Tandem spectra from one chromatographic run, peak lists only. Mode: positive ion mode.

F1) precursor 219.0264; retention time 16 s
over 20%: 160.0954	219.0259
5 to 20%: 84.9615	90.9688	125.9855	143.9968	162.0072	207.0272	208.0254
up to 5%: 104.1064	111.0339	126.9916	146.0318	146.0526	161.1079	168.1661	172.0088	181.0324	190.9988	191.0547	195.9756	196.0427	196.9491	196.9929	200.9715	201.0388	202.9830	209.0292

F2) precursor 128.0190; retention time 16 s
over 20%: 128.0195
5 to 20%: 82.0133	110.0056
up to 5%: 84.0403	100.0254	106.0077	116.1348	119.0331

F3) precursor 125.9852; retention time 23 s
over 20%: 84.9599
5 to 20%: 80.9950	82.0147	96.9920	97.0089	102.9865	106.9882	107.9740
up to 5%: 78.9949	102.9703

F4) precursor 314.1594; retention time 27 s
over 20%: 121.0643	149.0590	314.1629
5 to 20%: 84.9004	105.0311	122.0684	152.1060	156.9156	175.0414	191.0314	199.0388	226.0578	234.0129	263.0251	265.0730	266.9711	268.9314	270.0152	286.0324	294.9388
up to 5%: 90.9740	213.0492	246.9401	260.9445	266.9067	284.9888	294.8917

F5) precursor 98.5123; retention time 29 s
over 20%: 77.9971	78.9947	90.9494

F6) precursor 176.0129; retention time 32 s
over 20%: 97.9688	102.9669	106.9920	124.9653	125.0030	150.0108	158.0005	159.1000	161.8076	162.0394	162.8100	163.9690	170.0446	176.0163

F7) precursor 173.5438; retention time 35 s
over 20%: 162.0382	171.0403
5 to 20%: 81.0362	84.9611	85.0300	99.0456	100.9936	118.0311	119.0179	123.9973	126.0247	127.0387	127.1220	128.0231	133.9799	137.0242	138.9500	142.9826	144.9703	146.9972	148.0496	164.0301	167.9387	171.2173	172.0170
up to 5%: 97.0315	101.0214	156.9536

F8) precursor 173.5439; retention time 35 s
over 20%: 162.0347	171.0404
5 to 20%: 146.0275	153.0329	156.9726	161.0111	163.0398	167.0187
up to 5%: 81.0337	97.0159	100.9918	130.0398	142.9849	148.0390	150.0150	165.0035	169.0761

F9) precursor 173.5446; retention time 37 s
over 20%: 162.0373	171.0411
5 to 20%: 81.0362	106.9613	110.0140	122.0181	128.0237	132.0277	133.0181	137.0245	143.0205	148.0392	149.9413	150.0160	154.9162	161.0367	168.9520	171.0010	172.0406
up to 5%: 98.9624	102.9719	107.0268	109.0248	115.0359	132.0037	151.0280	157.0410	158.9976

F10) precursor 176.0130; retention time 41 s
over 20%: 84.9600	116.9793	129.0383	132.0353	134.9366	156.9726	157.9982	158.9704	170.9370	176.0154

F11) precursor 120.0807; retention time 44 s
over 20%: 78.9849	96.9952	115.0057	120.0782
5 to 20%: 82.8665	84.9598	105.0482

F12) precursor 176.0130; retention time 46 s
over 20%: 114.9718	136.0857	152.9734	156.9438	156.9630	158.0042	170.0362	176.0129
5 to 20%: 76.9954	102.9768	106.9909	111.0087	132.0364	133.0984	134.9886	149.0081	152.9939	158.9409	165.9992

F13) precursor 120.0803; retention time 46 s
over 20%: 120.0779
5 to 20%: 78.9849	93.0686	96.9945	101.0986	103.0547

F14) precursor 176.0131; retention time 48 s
over 20%: 106.9958	142.9869	145.0585	154.9572	156.9599	158.0012	158.9644	160.9858	163.9645	166.0500	176.0117

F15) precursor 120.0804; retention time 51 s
over 20%: 120.0790
5 to 20%: 78.9846	96.9935
up to 5%: 114.9655	118.0831

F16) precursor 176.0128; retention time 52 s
over 20%: 84.9598	120.9519	125.0021	144.9840	148.0224	152.0033	152.9544	156.9602	157.9928	158.0116	158.9708	158.9970	172.9661	176.0120

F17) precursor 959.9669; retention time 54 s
over 20%: 922.0180	959.9746
5 to 20%: 451.4857	543.9758	574.9067	603.9888	616.7427	620.7485	640.9829	646.8922	654.7500	677.9838	684.7703	720.9591	721.2737	749.0239	749.3761	776.9492	777.3743	803.4357	826.0021	849.9716	852.5970	859.6910	902.9981	921.9182	957.9357	957.9830

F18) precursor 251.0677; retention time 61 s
over 20%: 234.9514	251.0707
5 to 20%: 193.9512	200.9441	206.0033	207.8187	208.9410	228.9419	229.9658	232.9312	241.0368
up to 5%: 117.9962	140.9178	161.0583	194.9041	233.0656	235.9436

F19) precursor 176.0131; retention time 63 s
over 20%: 108.9919	115.0341	123.0245	125.0063	134.0477	150.0166	156.9631	158.0047	158.9441	159.0053	166.9859	170.8946	172.0390	176.0141
5 to 20%: 159.1202

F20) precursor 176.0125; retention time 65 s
over 20%: 97.1015	102.9729	125.0029	132.9947	138.9460	140.9519	152.9536	156.9673	157.0900	157.9954	158.9726	160.9885	163.9914	170.9569	170.9753

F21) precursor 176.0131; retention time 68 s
over 20%: 133.9762	151.9333	152.9958	156.9609	159.0116	166.0303	167.0106	176.0139
5 to 20%: 121.1005	124.9521	141.9497	148.0175	152.9515	157.9975	159.1190	160.0022	165.9999	166.9855

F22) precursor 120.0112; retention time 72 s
over 20%: 96.9938	120.0099
5 to 20%: 78.9840	88.0209
up to 5%: 110.1394

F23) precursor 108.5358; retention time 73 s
over 20%: 86.0067	87.0052	95.0303	96.0095

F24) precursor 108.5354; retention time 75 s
over 20%: 87.0050	96.0073	105.0179
5 to 20%: 98.9927

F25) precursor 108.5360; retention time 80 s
over 20%: 77.9896	86.0052	87.0042	96.0085	96.9717	99.0021
5 to 20%: 88.9502

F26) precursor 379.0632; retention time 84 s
over 20%: 220.1191	229.0849	233.0285	379.0591
5 to 20%: 105.0326	137.0567	139.1119	147.0404	168.9777	169.0368	201.0458	202.0502	215.0231	220.0739	221.1173	230.0871	270.8653	271.9505	287.9003	295.1715	305.8773	306.9626	336.0573	344.3719	349.2276	357.0200	362.2480	367.8350

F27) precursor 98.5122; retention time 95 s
over 20%: 96.0112	98.5127
5 to 20%: 86.5046	87.0068	95.5100

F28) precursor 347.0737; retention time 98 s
over 20%: 345.0537	347.0750
5 to 20%: 81.0310	98.9690	119.0855	141.0361	148.0433	163.0452	165.0605	175.1423	179.0343	179.0602	184.9348	225.0494	229.1308	243.1878	249.0660	251.0658	269.9146	274.8831	276.8780	310.0434	310.9623	312.9590	314.9505	328.0747	336.8991	340.4005

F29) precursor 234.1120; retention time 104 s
over 20%: 234.1096
5 to 20%: 123.1184	135.0425	136.9278	148.0744	163.1457	175.0427	175.0592	178.0414	181.0339	190.0868	191.0907	191.9350	193.9714	194.0808	209.9529	215.0412	216.1052	216.9292	218.9415	224.9873	225.0620	226.9031	227.9384	228.9556
up to 5%: 229.9975

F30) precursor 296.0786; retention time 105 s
over 20%: 163.0393	273.0623
5 to 20%: 112.9908	146.9926	158.9934	161.0147	164.0441	191.0171	200.0337	203.0188	219.0150	237.0259	264.0552	274.0674	285.0703	291.0345	294.0765
up to 5%: 126.9671	136.9880	152.0192	163.1983	221.0317	224.0067	235.1394	255.0459	264.2141	265.0623	282.0617

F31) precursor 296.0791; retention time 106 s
over 20%: 105.0335	163.0383	264.0546	273.0626
5 to 20%: 85.0290	98.9765	110.9766	136.0726	137.0208	149.0118	164.0436	167.0277	179.0072	186.0174	201.0051	203.0208	219.0161	219.0378	235.0299	237.0256	243.0935	255.0488	273.0118	281.0868	285.0753	286.0695	287.0477	291.0402

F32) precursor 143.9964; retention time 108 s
over 20%: 85.0580	107.0505	114.9678	115.0555	117.0745	120.0175	120.9801	121.9641	122.0141	125.9824	127.0195	127.0393	133.9802	136.9893	143.9945

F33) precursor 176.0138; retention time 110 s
over 20%: 116.9762	133.9271	134.9895	138.9615	145.0278	149.0162	149.9824	156.9540	156.9768	157.9594	158.0027	158.9704	159.0439	159.1154
5 to 20%: 117.0323	146.0285	151.9415	159.9076	159.9661	162.0294	176.0169

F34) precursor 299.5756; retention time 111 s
over 20%: 193.0486	219.0178	237.0275	279.0615
5 to 20%: 85.0279	116.9838	127.0351	129.0538	133.0307	158.9990	161.1373	162.9951	178.9839	183.0419	187.0404	191.0297	194.0503	206.0416	214.9852	231.1060	258.0770	264.9763	267.0579	269.9536	270.0526	270.2552	286.0653	288.0654

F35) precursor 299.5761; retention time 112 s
over 20%: 193.0499	215.0338	239.9783	279.0653	297.0792
5 to 20%: 75.0433	97.0306	151.0131	153.0162	176.9465	177.0326	196.0009	201.0071	225.0588	231.1048	232.0217	237.0256	245.0387	251.9925	261.0832	264.9776	267.0158	267.9734	269.9993	270.0623	276.9958	279.0283	288.0600

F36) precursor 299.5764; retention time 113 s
over 20%: 193.0499	279.0582
5 to 20%: 85.0294	110.9738	125.0581	129.0562	138.9874	161.0354	162.9635	176.9704	184.9931	192.0378	192.9834	200.0127	215.0798	217.0497	219.0121	220.0255	227.0536	250.9560	251.0378	255.0493	266.9275	267.0044	269.9957	272.9824	288.0660	294.8424

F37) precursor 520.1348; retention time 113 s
over 20%: 193.0489	194.0516	215.0318	331.0945	332.1019	355.0963	498.5020	520.1360
5 to 20%: 81.0368	89.0406	131.9671	158.9958	175.1462	207.9266	219.0273	238.0614	259.0962	353.0506	356.1081	377.9964	404.4850	410.2607	415.0977	454.4274	471.5488	507.4142	507.4956	508.0271

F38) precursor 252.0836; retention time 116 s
over 20%: 134.0437
5 to 20%: 88.0452	91.0507	116.0321	136.0793	136.9108	157.0611	169.0511	173.0857	178.0395	188.0484	188.9766	211.0311	213.0465	216.9380	222.1859	224.0650	227.9568	228.0557	229.0612	229.9825	231.0311	232.0491	234.8939	235.2361	235.9485	242.0588	242.2596

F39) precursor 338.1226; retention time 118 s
over 20%: 176.0701
5 to 20%: 177.0720
up to 5%: 134.0581	294.9136	327.0756

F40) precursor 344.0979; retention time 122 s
over 20%: 134.0596	344.0949
5 to 20%: 135.0626	219.0163	243.1701	263.0061
up to 5%: 81.0313	95.0833	99.0412	103.0405	122.0634	125.0563	147.0417	181.0456	183.0336	192.9791	203.9913	212.9479	232.1048	254.9617	287.0555	299.0147	299.0846	314.9087	318.3917	326.0110	326.0869	331.9937

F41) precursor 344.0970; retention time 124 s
over 20%: 134.0597	243.1768	274.0321	344.0934
5 to 20%: 105.0337	121.9979	132.0402	133.0518	135.0576	143.0827	166.1016	178.9767	187.9397	193.0105	212.0730	219.0205	220.0031	239.9359	248.9347	265.8916	266.1189	290.9432	297.9088	324.0151	324.9592	325.0352	334.0477	335.0514

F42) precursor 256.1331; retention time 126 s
over 20%: 141.0754	153.0726	160.0694	167.0687	170.9927	198.0983	202.0899	209.0785	216.9306	217.0487	221.0735	221.1474	224.1066	226.0838	227.0888	228.1037	229.0463	231.1067	231.9357	234.9482	237.1803	237.9392	241.1115	243.0731	252.9553
5 to 20%: 218.0155	236.8837	253.9470

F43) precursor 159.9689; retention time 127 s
over 20%: 79.0521	95.0111	113.9676	115.0438	119.0851	124.9988	128.9475	129.9530	132.0952	135.9463	136.9569	140.0022	153.9584

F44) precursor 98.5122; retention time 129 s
over 20%: 86.0069	87.0032	95.0122	96.0079

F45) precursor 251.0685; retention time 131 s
over 20%: 120.0812	146.0604	206.0799	251.0679
5 to 20%: 166.0887	169.0441	175.0462	182.9652	187.0683	188.0684	191.0211	203.1837	207.0806	208.9497	226.9346	234.0780	234.9163	234.9415	235.0806	236.9255	247.1230
up to 5%: 128.0468	134.9988	148.0078	173.9874	174.9868	177.0026	185.9640

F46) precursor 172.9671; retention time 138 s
over 20%: 150.0124
5 to 20%: 78.9968	117.0706	125.9925	129.9820	133.0398	133.9810	147.0404	149.0192	149.9456	152.0305	157.1056	160.0450	164.0611	170.0410

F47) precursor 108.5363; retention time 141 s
over 20%: 87.0036	96.0076	98.5125
5 to 20%: 97.5186

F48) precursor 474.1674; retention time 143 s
over 20%: 127.0295	185.0988	186.1052	203.0687	430.1758	431.1825	474.1706
5 to 20%: 126.0237	187.0926	204.0769	230.0974	245.0836	432.1792	441.1780	451.2800	452.1088	458.0674
up to 5%: 138.0898	159.0879	177.0533	195.1002	224.0673	246.0883	347.0391	381.0235	406.8629	426.9555	454.2469

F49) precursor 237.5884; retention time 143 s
over 20%: 127.0318	186.1066	203.0713	230.0938
5 to 20%: 86.0029	93.0700	115.0800	128.0538	143.0265	147.0783	155.9520	163.1434	168.9947	174.0294	175.0383	177.1558	182.0334	185.0955	185.9109	187.0424	188.1086	203.0405	207.0560	212.0820	218.0945	235.0216	235.9487	236.0872

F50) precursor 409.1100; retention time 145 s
over 20%: 323.0749	409.1126
5 to 20%: 127.0411	136.0650	175.0440	183.1012	187.0477	227.1842	229.0662	230.9318	231.0071	245.0800	261.0232	285.1559	286.0630	288.8903	292.8951	300.9343	322.9954	324.0755	346.1591	364.3678	364.9326	368.8883	375.1436	388.8983	393.4557	394.0832

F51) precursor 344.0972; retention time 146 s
over 20%: 134.0602
5 to 20%: 135.0623	219.0170	229.0816
up to 5%: 95.0480	106.0626	113.0609	116.0536	121.0251	133.0659	159.0452	187.0424	188.0361	192.9990	219.0668	221.0789	231.0218	243.1508	258.3266	279.1851	282.0956	283.0721	285.0405	299.8996	316.1164	321.2811	333.0729	342.0964

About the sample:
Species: Citrus sinensis
Instrument: maXis 4G
Preparation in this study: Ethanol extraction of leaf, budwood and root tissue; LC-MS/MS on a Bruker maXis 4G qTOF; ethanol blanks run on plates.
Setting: orchard grove
Disease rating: 3
Strain: Parson Brown scion
Material: Roots
Genotype: rootstock Sour Orange
Extract: ethanol
Health: Sick
Project: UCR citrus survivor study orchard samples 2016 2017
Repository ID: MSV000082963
